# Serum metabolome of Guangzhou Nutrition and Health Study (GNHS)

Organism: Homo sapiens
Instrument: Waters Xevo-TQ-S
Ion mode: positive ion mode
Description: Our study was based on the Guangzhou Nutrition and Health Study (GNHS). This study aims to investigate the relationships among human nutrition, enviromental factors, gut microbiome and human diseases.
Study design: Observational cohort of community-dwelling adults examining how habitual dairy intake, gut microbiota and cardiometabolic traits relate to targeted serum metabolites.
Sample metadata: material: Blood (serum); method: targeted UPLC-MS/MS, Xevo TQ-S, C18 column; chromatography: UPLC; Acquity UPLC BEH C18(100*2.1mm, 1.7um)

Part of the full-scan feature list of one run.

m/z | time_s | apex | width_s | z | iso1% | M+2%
228.000 | 304 | 5.4e3 | 1 | - | - | -
384.200 | 305 | 2.6e3 | 2 | - | - | -
546.200 | 306 | 2.3e5 | 2 | - | - | -
260.000 | 309 | 6.0e4 | 6 | - | - | -
222.000 | 309 | 5.6e4 | 4 | - | - | -
131.900 | 310 | 1.4e4 | 5 | - | - | -
265.000 | 311 | 6.3e3 | 5 | - | - | -
381.200 | 311 | 1.6e6 | 3 | - | - | -
259.000 | 311 | 1.4e4 | 3 | - | - | -
274.000 | 312 | 3.5e3 | 3 | - | - | -
560.200 | 316 | 4.8e4 | 3 | - | - | -
384.200 | 317 | 1.1e7 | 3 | - | - | -
265.000 | 317 | 3.8e3 | 2 | - | - | -
381.200 | 317 | 6.3e4 | 3 | - | - | -
131.900 | 317 | 2.5e4 | 3 | - | - | -
254.000 | 319 | 7.3e5 | 3 | - | - | -
287.800 | 320 | 5.7e3 | 3 | - | - | -
259.000 | 322 | 1.3e4 | 2 | - | - | -
228.000 | 322 | 4.2e3 | 3 | - | - | -
343.100 | 325 | 1.3e4 | 2 | - | - | -
260.000 | 326 | 5.3e4 | 6 | - | - | -
222.000 | 327 | 2.6e4 | 1 | - | - | -
131.900 | 327 | 1.2e4 | 2 | - | - | -
228.000 | 327 | 8.0e3 | 2 | - | - | -
259.000 | 329 | 9.4e3 | 2 | - | - | -
560.200 | 330 | 4.0e4 | 3 | - | - | -
131.900 | 331 | 1.1e4 | 2 | - | - | -
222.000 | 331 | 1.8e4 | 2 | - | - | -
265.000 | 332 | 4.6e3 | 2 | - | - | -
384.200 | 333 | 4.2e4 | 3 | - | - | -
222.000 | 334 | 2.1e4 | 2 | - | - | -
260.000 | 335 | 1.2e5 | 5 | - | - | -
131.900 | 335 | 1.2e4 | 3 | - | - | -
446.200 | 336 | 7.3e4 | 3 | - | - | -
228.000 | 336 | 7.1e3 | 2 | - | - | -
287.800 | 337 | 7.8e3 | 2 | - | - | -
259.000 | 337 | 2.1e5 | 3 | - | - | -
381.200 | 338 | 9.9e2 | 1 | - | - | -
315.100 | 339 | 3.7e6 | 3 | - | - | -
222.000 | 339 | 2.8e4 | 5 | - | - | -
